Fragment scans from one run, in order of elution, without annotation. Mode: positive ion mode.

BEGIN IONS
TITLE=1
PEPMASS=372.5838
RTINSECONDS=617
282.3054 6
283.2717 100
284.2708 19
300.2578 18
301.2905 4
310.3264 4
354.3032 9
355.1373 4
END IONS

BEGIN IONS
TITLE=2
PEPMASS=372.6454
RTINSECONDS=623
282.2377 11
283.2726 100
284.2895 20
300.2648 21
336.2977 6
337.1469 4
353.1612 9
354.2900 14
355.0498 23
355.9442 6
356.9227 5
END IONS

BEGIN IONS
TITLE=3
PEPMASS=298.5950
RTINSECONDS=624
127.0711 45
174.9906 39
180.0004 36
186.1711 38
193.0844 60
199.9905 69
215.0839 30
225.2425 49
241.0843 30
261.0535 49
263.0464 34
270.2075 28
277.3032 28
278.3025 62
279.1871 100
280.0721 85
280.9038 45
283.3025 56
END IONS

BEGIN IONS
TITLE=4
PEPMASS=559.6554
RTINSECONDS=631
219.1294 6
322.9980 100
324.0007 18
324.9760 27
541.1004 43
542.0587 15
543.0504 12
END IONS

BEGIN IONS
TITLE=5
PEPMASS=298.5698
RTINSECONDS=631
111.1198 11
156.1468 9
168.0532 15
170.1780 8
180.0475 7
189.2094 8
212.9302 11
218.9069 6
240.8969 7
243.1781 10
253.2406 9
263.2091 7
264.1575 25
270.2404 10
271.0843 7
279.2449 100
280.2421 31
281.0745 30
END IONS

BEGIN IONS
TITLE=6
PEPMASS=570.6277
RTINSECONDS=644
184.0786 100
337.0186 12
551.1196 12
553.2009 14
554.1802 4
END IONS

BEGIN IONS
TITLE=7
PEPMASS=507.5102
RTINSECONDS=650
155.0287 7
171.0333 7
199.1060 6
215.0770 5
243.0943 27
259.0510 8
287.1180 10
381.1316 100
382.1110 18
421.2351 34
422.1403 8
423.1964 5
461.2799 5
489.2917 5
491.1674 6
END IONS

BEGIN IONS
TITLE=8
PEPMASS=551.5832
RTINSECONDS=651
199.1632 11
215.0491 8
243.1368 6
271.1043 10
287.1151 33
303.1240 8
331.1123 10
370.9758 6
425.1801 100
426.1873 17
465.2122 53
466.1838 7
467.1693 14
507.2252 6
532.0431 8
532.3361 7
533.1725 16
535.1030 18
END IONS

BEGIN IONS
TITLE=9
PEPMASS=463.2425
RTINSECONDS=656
199.1205 16
215.0739 7
243.2215 6
337.1295 100
338.1749 17
339.1036 6
345.1309 9
364.1237 6
377.2104 10
419.2099 5
433.1537 9
434.2413 6
437.1749 18
443.2784 21
443.9437 6
444.1779 10
445.2043 27
446.3091 6
END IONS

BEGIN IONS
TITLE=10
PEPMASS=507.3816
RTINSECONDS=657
243.0980 12
287.1114 8
320.2646 8
349.1268 13
366.1488 25
376.1543 8
381.1758 86
382.1454 14
394.1530 38
395.1165 8
421.2280 14
452.1840 12
462.1895 19
465.2375 8
480.2158 100
481.1977 26
488.1805 7
489.2275 10
END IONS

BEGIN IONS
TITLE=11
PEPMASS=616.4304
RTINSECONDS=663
237.1287 6
238.0648 11
280.1082 21
335.0217 12
336.9926 100
338.0093 29
339.0182 21
556.0307 7
571.0183 14
581.0503 30
582.0488 12
583.0758 10
597.2014 6
598.0682 43
598.7638 11
599.1938 29
599.5468 7
599.9731 14
END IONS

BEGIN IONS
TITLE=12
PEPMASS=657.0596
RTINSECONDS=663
259.0913 8
259.9755 6
269.0469 14
302.0767 13
303.1481 8
304.1355 17
358.0173 8
374.9922 11
375.9716 6
376.9622 8
584.3058 49
610.1559 9
638.0366 51
638.3629 10
639.0718 32
639.8248 21
640.2697 100
641.0164 9
END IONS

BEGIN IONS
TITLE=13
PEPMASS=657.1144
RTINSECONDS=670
269.1227 22
270.0044 8
302.1309 29
303.1024 19
304.1241 22
305.0896 11
374.9684 11
459.2525 9
621.0552 11
623.2064 9
624.1615 7
637.1528 23
638.0703 100
639.1075 38
639.4230 7
640.0587 40
641.3830 42
655.3602 18
END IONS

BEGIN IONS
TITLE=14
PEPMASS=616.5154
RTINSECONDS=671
237.1923 7
238.1479 7
280.1488 31
335.0165 11
337.0110 100
338.0726 14
338.9953 12
499.3399 63
556.0509 6
581.0684 26
582.0750 16
596.1470 6
597.3737 32
598.1432 41
598.3877 7
599.0503 30
599.2662 9
600.1299 8
END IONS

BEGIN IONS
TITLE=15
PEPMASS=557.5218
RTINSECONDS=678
217.1234 7
235.0748 11
320.9688 43
322.0077 8
322.9891 100
323.9926 20
324.9326 23
333.0796 5
431.0271 11
432.0767 4
433.0398 5
538.1932 5
539.2179 9
540.2158 4
541.0247 5
END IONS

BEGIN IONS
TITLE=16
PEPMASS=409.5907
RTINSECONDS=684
185.1524 7
195.1052 10
213.1295 41
227.1476 10
249.1986 9
251.1608 15
263.1752 17
265.1658 14
267.1533 100
268.1274 21
293.1571 8
295.1545 16
307.2328 12
309.1667 52
310.1817 17
321.1835 34
322.2263 17
391.2743 28
END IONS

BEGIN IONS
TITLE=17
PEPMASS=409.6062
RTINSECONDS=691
190.0922 13
195.1042 12
213.1173 32
251.1486 15
263.1418 13
265.1142 11
267.1161 100
268.1567 22
283.1473 22
284.1106 17
295.1371 14
307.1725 17
309.1788 47
321.2138 40
322.1507 14
334.0690 13
390.1984 12
391.2245 30
END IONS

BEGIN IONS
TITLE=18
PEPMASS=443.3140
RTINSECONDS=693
261.1241 49
283.1292 16
311.2070 23
317.1271 12
327.2094 14
341.1573 12
345.1814 42
355.2225 10
397.2179 20
399.2638 14
405.2827 19
409.2299 15
415.2252 14
422.1176 10
423.2665 82
424.2201 30
425.2120 100
426.2538 32
END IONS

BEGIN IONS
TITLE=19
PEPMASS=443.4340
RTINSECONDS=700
179.2070 8
261.1071 21
265.1738 10
301.1180 11
317.1290 10
345.0878 23
371.1162 8
379.2244 8
397.2119 27
398.3084 15
399.3141 13
400.2308 16
407.2918 17
423.3063 17
424.3399 30
425.2309 100
426.2819 22
429.0304 8
END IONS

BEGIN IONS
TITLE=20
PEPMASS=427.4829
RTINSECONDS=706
240.2920 19
241.0616 16
254.2251 18
300.2257 17
337.1247 17
366.1116 23
382.3946 18
383.2552 16
389.2045 18
391.2008 36
392.1089 22
397.1881 16
407.0579 18
408.1400 41
408.3907 33
409.3278 100
410.2888 28
411.0746 17
END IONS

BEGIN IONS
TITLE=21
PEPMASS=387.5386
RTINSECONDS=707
109.1298 6
123.1284 10
131.0696 100
131.9783 5
137.1050 13
151.1780 7
221.1605 8
239.1647 75
240.1649 14
297.2823 10
313.2507 28
314.3850 4
368.9236 6
369.2427 11
370.2301 5
END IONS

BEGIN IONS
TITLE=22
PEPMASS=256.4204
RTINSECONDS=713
100.1342 24
116.1187 100
125.0964 11
130.1093 29
135.0775 12
142.1577 24
144.1510 38
149.1749 17
158.1502 51
163.1469 13
177.1307 12
179.1154 21
185.1469 11
186.1072 29
200.1380 25
214.1836 11
236.9632 21
247.7409 11
END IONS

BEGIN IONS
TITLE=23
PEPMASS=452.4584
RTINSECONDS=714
156.0910 30
212.1462 7
237.9702 4
240.0276 13
247.1452 45
248.2152 8
251.1414 4
267.0686 4
291.1721 100
292.1493 14
368.3288 17
434.2977 8
435.2962 7
442.2212 5
END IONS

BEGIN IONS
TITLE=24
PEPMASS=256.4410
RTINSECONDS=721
116.1441 44
121.1612 8
131.0570 8
135.1165 14
139.1497 8
149.1145 8
157.1313 15
158.0846 21
171.1977 9
172.1838 16
186.1974 12
187.1499 11
193.0095 11
200.2063 16
215.8291 10
219.2336 48
237.2315 100
238.1053 21
END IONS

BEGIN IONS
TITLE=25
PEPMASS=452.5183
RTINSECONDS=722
238.0620 39
238.2133 21
291.1264 33
308.1470 57
369.3253 16
391.1098 13
406.1560 16
407.2318 100
408.2932 35
410.2689 16
411.0487 32
411.9246 13
432.0203 15
433.2987 15
434.4969 24
435.1177 33
435.3245 20
440.0007 20
END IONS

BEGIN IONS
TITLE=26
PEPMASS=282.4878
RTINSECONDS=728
107.0532 4
111.1399 11
114.1495 6
121.1034 8
123.1379 9
125.1104 6
135.1206 17
149.1460 11
151.1369 10
156.2054 5
163.2054 16
167.1490 6
177.1691 13
184.2300 5
247.2054 100
248.2671 20
265.2177 97
266.2558 15
END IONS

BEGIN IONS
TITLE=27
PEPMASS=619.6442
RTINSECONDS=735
485.1758 12
601.2234 100
602.2117 46
603.1958 13
END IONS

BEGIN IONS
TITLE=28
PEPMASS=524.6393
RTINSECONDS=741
313.2674 84
314.2829 13
331.1696 9
357.7415 17
358.2366 7
358.7328 5
359.2224 100
359.6989 40
360.2170 48
360.6816 18
361.1860 6
387.1789 5
479.2101 8
481.2569 7
END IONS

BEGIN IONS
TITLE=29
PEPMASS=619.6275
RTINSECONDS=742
485.2024 12
486.1943 4
601.2431 100
602.2079 46
603.2220 11
END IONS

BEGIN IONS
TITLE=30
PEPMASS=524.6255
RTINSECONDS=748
313.2915 72
314.2709 15
331.2860 13
357.7370 5
358.2527 8
359.2308 100
359.7097 32
360.1685 41
360.6813 11
361.2050 8
387.1603 5
479.1704 8
END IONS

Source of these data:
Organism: Fungi
MS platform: amaZon X
Preparation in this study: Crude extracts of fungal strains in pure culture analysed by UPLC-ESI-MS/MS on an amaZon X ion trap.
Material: crude extract of pure fungal culture
Method: UPLC-ESI-MS/MS, amaZon X
Setting: root endosphere isolate
Study: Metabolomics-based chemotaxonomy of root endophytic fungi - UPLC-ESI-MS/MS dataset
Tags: Endophytes, Fungi
